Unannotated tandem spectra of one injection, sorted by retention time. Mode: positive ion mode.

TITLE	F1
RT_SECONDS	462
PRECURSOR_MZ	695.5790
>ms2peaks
379.2808 1000;
339.2853 553;
381.2961 336;
380.2859 301;
340.2915 105;
383.2539 53;
382.3000 51;
376.2926 41

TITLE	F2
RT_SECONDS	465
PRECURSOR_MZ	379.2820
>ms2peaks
277.1778 1000;
278.1819 183;
149.0944 119;
155.0102 91;
161.0962 90;
223.1457 75;
157.0985 74;
261.2303 74;
142.0299 68;
105.0730 67

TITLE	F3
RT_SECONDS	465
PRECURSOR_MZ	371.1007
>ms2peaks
285.0093 1000;
266.9988 880;
299.0609 381;
281.0512 275;
268.9803 248;
286.0099 184;
267.9990 156;
355.0685 148;
283.0313 138;
287.0079 136

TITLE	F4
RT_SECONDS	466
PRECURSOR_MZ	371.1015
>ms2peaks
285.0094 1000;
266.9998 631;
299.0630 314;
268.9804 253;
286.0139 239;
250.9663 178;
281.0506 168;
355.0629 142;
149.0457 98;
283.0338 96

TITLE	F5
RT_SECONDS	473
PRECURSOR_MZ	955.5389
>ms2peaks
955.5397 1000;
679.3395 113;
680.3589 58;
157.0944 58;
679.3882 54;
523.3727 46;
793.5159 40;
604.2416 39;
333.2690 37;
539.4066 36

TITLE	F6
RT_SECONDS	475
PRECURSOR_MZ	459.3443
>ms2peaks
459.3419 1000;
147.0799 213;
135.1089 160;
98.0701 136;
457.3311 102;
175.1081 84;
155.0976 81;
217.1269 80;
217.1056 77;
125.0523 75

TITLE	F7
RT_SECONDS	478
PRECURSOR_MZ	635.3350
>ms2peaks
635.3387 1000;
575.3044 442;
576.3253 225;
328.2162 182;
557.3048 179;
206.1131 155;
125.0663 152;
449.2500 151;
558.2979 147;
632.4346 136

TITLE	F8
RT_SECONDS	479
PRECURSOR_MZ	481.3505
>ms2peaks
481.3506 1000;
479.3176 202;
226.1754 121;
257.2327 110;
163.1478 101;
478.4326 87;
323.1954 85;
310.1986 81;
243.0988 78;
479.3940 78

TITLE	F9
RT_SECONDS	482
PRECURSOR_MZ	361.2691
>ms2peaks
149.0230 1000;
122.9802 794;
235.1464 603;
109.0986 554;
104.9628 530;
152.1054 510;
145.0990 500;
189.1297 470;
196.1200 451;
107.0739 441

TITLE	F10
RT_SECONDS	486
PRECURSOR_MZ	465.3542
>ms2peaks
465.3527 1000;
463.3368 84;
187.1139 80;
197.1281 67;
349.2798 60;
123.0395 55;
148.1167 52;
300.0852 48;
137.0582 46;
195.1176 45

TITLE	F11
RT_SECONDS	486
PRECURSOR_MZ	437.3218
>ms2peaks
169.0271 1000;
180.1476 564;
180.1231 357;
273.1769 342;
379.2521 275;
210.1345 263;
395.1055 260;
133.1042 251;
155.0229 246;
420.3111 240

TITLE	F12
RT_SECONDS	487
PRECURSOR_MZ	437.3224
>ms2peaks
437.3237 1000;
180.1442 281;
179.1390 245;
113.0008 231;
181.1495 148;
434.3691 113;
137.1017 98;
169.0280 98;
131.0855 88;
150.9522 74

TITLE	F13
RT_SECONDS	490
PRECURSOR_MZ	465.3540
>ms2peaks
465.3495 1000;
463.3419 151;
312.3180 105;
294.3252 93;
221.0777 92;
105.0728 88;
179.0717 87;
292.9357 87;
171.1372 86;
151.0731 84

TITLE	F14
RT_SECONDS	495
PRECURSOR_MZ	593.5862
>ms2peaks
355.0692 1000;
503.2430 861;
531.2351 830;
281.0511 561;
285.0045 334;
357.0637 289;
504.2402 289;
563.2657 283;
505.2579 280;
415.0284 268

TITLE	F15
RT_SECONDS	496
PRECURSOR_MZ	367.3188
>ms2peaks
367.3141 1000;
267.0013 208;
204.1139 200;
183.0607 183;
149.0490 170;
175.1471 163;
192.0835 147;
132.0914 146;
123.0813 142;
349.2714 142

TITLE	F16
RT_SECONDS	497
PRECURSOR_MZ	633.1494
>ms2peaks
633.1481 1000;
223.0616 117;
494.4919 114;
631.3657 95;
631.4510 87;
299.0573 80;
356.0656 78;
300.0606 76;
357.0716 71;
358.0657 65

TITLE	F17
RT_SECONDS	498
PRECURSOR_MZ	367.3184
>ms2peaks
367.3190 1000;
159.1176 101;
173.1354 83;
157.0987 80;
176.1535 79;
206.1543 70;
237.2227 68;
325.3726 65;
239.1759 61;
145.1002 59

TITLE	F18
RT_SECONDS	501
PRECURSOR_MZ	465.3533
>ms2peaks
465.3547 1000;
98.9833 100;
463.3326 99;
137.1317 46;
224.1033 45;
121.0858 44;
129.0745 43;
463.3961 43;
409.3047 43;
447.3274 41

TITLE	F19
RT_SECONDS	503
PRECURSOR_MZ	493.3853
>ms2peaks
493.3829 1000;
491.3711 192;
143.0810 130;
151.1178 119;
403.3533 113;
287.2094 112;
231.0601 110;
274.2299 99;
395.3031 97;
141.0699 95

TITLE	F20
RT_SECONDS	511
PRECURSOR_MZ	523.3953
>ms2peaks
523.3981 1000;
225.0425 422;
299.0620 331;
281.0512 183;
223.0631 164;
300.0655 143;
207.0334 127;
226.0463 100;
138.0896 91;
227.0400 89

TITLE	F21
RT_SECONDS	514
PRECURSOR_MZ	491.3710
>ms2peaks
491.3658 1000;
180.1503 94;
145.1005 81;
173.0552 76;
275.0884 74;
265.1792 68;
203.1078 66;
489.3430 65;
173.0922 62;
359.1975 61

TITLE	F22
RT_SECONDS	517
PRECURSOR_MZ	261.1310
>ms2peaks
184.1078 1000;
172.0792 807;
202.0926 422

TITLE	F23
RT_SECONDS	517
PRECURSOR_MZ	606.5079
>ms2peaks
280.2648 1000;
263.2379 477;
273.2157 427;
145.0991 398;
290.2464 398;
278.2503 350;
540.4930 348;
255.2187 295;
123.1224 285;
570.4813 283

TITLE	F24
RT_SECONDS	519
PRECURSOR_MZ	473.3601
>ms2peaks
473.3562 1000;
413.3376 657;
192.0623 294;
414.3434 183;
441.3310 148;
232.1810 134;
109.0698 132;
161.1355 131;
196.0621 128;
471.2480 122

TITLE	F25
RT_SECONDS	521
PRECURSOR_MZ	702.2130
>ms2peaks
355.0704 1000;
299.0629 517;
223.0636 399;
356.0697 352;
359.0284 330;
285.0085 299;
281.0512 262;
341.0169 259;
371.1006 215;
429.0886 204

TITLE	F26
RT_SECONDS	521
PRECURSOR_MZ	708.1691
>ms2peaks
708.1713 1000;
357.0663 113;
358.0660 79;
356.0683 64;
225.0607 63;
224.0668 50;
287.0027 50;
355.0693 47;
302.0670 45;
299.0659 43

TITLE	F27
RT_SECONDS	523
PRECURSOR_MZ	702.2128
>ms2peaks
355.0716 1000;
299.0601 385;
223.0622 333;
285.0123 318;
429.0932 258;
359.0338 241;
356.0702 236;
281.0515 217;
371.1036 183;
266.9955 150

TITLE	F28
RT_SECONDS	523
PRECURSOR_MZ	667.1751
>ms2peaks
359.0308 1000;
341.0182 993;
355.0703 650;
167.0575 627;
239.0965 452;
149.0476 410;
429.0895 362;
285.0073 344;
360.0324 342;
361.0261 299

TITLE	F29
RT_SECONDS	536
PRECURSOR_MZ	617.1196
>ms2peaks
617.1206 1000;
227.0372 224;
558.0286 180;
357.0625 121;
282.0518 115;
615.4722 102;
539.9998 102;
109.1049 98;
355.0687 98;
301.0589 91

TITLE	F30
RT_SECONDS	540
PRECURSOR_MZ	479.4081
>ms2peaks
401.3774 1000;
402.3841 302;
201.1668 182;
121.0966 153;
161.1319 153;
374.3454 139;
163.0205 135;
401.3321 132;
119.0883 123;
443.4096 117

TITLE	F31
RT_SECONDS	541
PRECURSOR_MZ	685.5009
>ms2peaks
331.1897 1000;
387.2558 823;
321.2439 447;
388.2518 357;
332.1933 308;
359.2214 297;
363.2816 276;
369.2322 265;
324.2446 244;
349.2900 220

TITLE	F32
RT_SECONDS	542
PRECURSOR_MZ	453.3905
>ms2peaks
451.2457 1000;
413.2709 681;
197.0608 664;
207.1069 628;
212.0623 575;
267.1183 558;
368.3134 504;
433.3697 496;
348.0647 487;
159.9845 354

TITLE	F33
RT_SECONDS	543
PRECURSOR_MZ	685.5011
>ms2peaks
331.1901 1000;
387.2505 644;
332.1873 397;
370.2455 336;
359.2216 274;
683.5328 253;
369.2374 226;
531.3699 222;
321.2347 206;
303.1561 199

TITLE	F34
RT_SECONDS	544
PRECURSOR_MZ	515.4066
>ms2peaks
343.2628 1000;
179.1437 368;
349.2796 306;
344.2636 278;
513.4117 253;
457.3281 115;
189.1617 102;
331.2620 93;
229.1207 89;
205.1626 78

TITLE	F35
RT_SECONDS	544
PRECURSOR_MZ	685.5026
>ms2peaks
331.1876 1000;
387.2456 607;
317.1740 485;
207.0963 344;
363.1257 300;
388.2572 289;
235.1351 259;
307.2637 250;
249.1590 245;
370.2533 235

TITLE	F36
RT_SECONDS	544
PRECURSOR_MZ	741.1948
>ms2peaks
299.0610 1000;
281.0506 642;
359.0280 539;
239.0965 291;
341.0158 285;
149.0445 273;
300.0624 264;
221.0841 233;
415.0357 231;
355.0721 229

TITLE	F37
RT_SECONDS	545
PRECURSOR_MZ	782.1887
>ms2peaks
782.1872 1000;
357.0691 270;
356.0722 237;
355.0697 166;
223.0664 156;
358.0715 143;
299.0628 110;
301.0605 94;
373.1022 88;
361.0239 81

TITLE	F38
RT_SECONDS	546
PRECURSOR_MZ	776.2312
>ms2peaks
355.0703 1000;
356.0695 687;
359.0275 506;
223.0643 340;
357.0698 304;
299.0612 279;
429.0933 243;
281.0494 224;
371.0996 220;
341.0149 169

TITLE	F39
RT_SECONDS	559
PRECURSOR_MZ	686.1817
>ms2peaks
299.0605 1000;
355.0719 967;
223.0642 904;
281.0502 577;
225.0426 406;
285.0126 315;
224.0645 297;
356.0691 296;
207.0347 254;
357.0724 250

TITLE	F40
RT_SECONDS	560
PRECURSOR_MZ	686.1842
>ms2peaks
683.5174 1000;
355.0712 571;
684.5229 454;
281.0513 273;
223.0643 255;
225.0469 241;
285.0130 240;
357.0708 206;
356.0727 195;
299.0622 185

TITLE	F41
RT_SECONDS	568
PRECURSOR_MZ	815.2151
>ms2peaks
355.0736 1000;
299.0620 491;
239.0958 479;
356.0740 345;
281.0525 284;
221.0864 256;
359.0309 242;
285.0085 226;
416.0428 197;
357.0715 154

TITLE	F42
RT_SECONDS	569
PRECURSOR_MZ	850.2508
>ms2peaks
355.0720 1000;
299.0642 369;
356.0708 362;
359.0321 256;
371.1027 239;
285.0125 230;
281.0525 223;
223.0666 215;
429.0938 202;
341.0227 162

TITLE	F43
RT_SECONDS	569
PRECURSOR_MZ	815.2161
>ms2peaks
355.0721 1000;
299.0646 690;
239.0965 581;
359.0324 557;
285.0122 469;
221.0870 409;
281.0548 398;
356.0720 317;
225.0439 310;
341.0219 282

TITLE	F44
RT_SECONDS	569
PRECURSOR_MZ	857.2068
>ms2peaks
855.2075 1000;
857.2119 762;
301.0607 256;
356.0674 233;
355.0672 204;
433.0885 190;
362.0201 170;
225.1646 137;
656.6047 135;
297.0724 124

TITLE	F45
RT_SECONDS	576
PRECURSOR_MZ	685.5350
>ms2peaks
685.5413 1000;
683.5156 792;
682.5090 104;
332.1907 87;
191.1435 87;
177.1275 81;
227.1184 76;
298.1794 76;
212.1468 72;
513.2515 69

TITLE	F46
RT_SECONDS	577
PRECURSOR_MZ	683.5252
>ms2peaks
683.5164 1000;
681.4954 151;
213.1195 118;
262.2515 116;
393.2892 112;
285.2261 96;
276.1257 92;
278.2455 90;
234.2261 86;
153.0513 82

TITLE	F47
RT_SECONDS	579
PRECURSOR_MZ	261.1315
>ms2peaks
261.1313 1000;
197.0273 131;
167.0702 110;
204.1281 73;
233.8909 47

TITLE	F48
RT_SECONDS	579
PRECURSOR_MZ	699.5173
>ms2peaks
331.1874 1000;
387.2484 696;
221.1163 683;
335.2569 271;
345.1938 228;
697.5496 223;
317.1713 218;
222.1246 183;
699.5098 167;
333.1955 162

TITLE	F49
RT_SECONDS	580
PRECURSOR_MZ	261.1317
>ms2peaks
261.1317 1000;
230.8726 144;
186.0825 108;
203.8717 93;
185.0355 77;
235.0482 73

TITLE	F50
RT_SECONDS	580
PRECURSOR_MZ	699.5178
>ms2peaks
331.1873 1000;
387.2509 792;
221.1144 359;
335.2582 333;
317.1739 272;
332.1889 212;
345.2198 167;
388.2473 159;
351.2516 148;
370.2469 148

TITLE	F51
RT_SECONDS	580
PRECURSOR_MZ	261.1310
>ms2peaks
261.1305 1000;
215.8886 111;
110.0720 108;
184.1051 87;
203.0564 87;
220.8772 86;
222.8603 85;
195.0519 79;
148.0746 73;
210.8829 70

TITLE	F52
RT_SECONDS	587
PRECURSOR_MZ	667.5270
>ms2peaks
622.0210 1000;
119.9534 634;
97.0984 472;
190.8967 448;
346.2046 438;
148.0117 424;
349.2685 414;
107.0870 409;
496.3101 405;
173.0895 400

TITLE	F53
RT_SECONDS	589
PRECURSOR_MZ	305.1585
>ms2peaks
129.8775 1000;
240.1574 989;
235.8878 934;
232.0896 924;
243.0239 924;
186.8891 891;
251.1757 869;
240.8852 695;
193.9020 576

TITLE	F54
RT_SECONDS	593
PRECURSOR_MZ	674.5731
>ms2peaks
674.5687 1000;
290.2455 344;
642.5434 324;
644.5588 305;
181.1629 251;
421.3152 226;
490.3835 226;
240.0212 191;
671.4598 175;
247.9913 170

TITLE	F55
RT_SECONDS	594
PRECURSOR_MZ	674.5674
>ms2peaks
674.5596 1000;
642.5127 297;
644.5541 253;
280.2663 249;
642.5540 229;
183.0405 209;
262.2522 187;
350.2716 170;
536.4944 165;
98.0610 163

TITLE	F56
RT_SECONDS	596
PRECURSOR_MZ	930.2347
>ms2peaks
930.2220 1000;
357.0711 389;
356.0667 291;
355.0699 285;
285.0042 267;
430.0959 238;
223.0677 229;
342.0184 223;
432.0872 221;
301.0647 220

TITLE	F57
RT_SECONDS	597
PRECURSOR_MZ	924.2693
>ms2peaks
355.0707 1000;
356.0752 518;
299.0619 481;
371.1039 444;
359.0306 367;
223.0641 340;
429.0952 323;
281.0525 274;
357.0713 253;
285.0103 172

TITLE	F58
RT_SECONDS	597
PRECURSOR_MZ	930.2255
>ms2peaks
930.2260 1000;
357.0679 701;
355.0672 514;
356.0759 420;
299.0567 322;
360.0329 294;
431.0929 287;
358.0648 285;
372.1044 280;
286.0111 259

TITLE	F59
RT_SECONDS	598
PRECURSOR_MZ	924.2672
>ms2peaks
355.0721 1000;
371.1060 579;
299.0587 578;
356.0655 392;
429.0830 329;
373.0884 290;
281.0488 266;
374.0969 255;
357.0752 199;
126.0748 184

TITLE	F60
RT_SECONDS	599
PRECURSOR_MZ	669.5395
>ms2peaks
669.5436 1000;
667.5317 696;
263.2331 252;
150.1230 240;
209.0804 240;
194.9399 232;
215.0205 226;
278.2442 222;
308.2119 222;
667.8022 206

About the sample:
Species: Oculina patagonica
Instrument: maXis
Study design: Oculina patagonica corals and the pathogens Vibrio mediterranei and Vibrio coralliilyticus were studied alone and together, in petri-dish cultures and in coral experiments at 20 and 28 °C. Corals were uninfected, infected, or exposed to vibrios enclosed in dialysis membranes. The aim was to see how Vibrio competition changes coral metabolomes.
Sample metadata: material: coral tissue; treatment: infected with both Vibrio species; method: C18 reversed phase, ESI positive, maXis Q-TOF; setting: 28 °C
Title: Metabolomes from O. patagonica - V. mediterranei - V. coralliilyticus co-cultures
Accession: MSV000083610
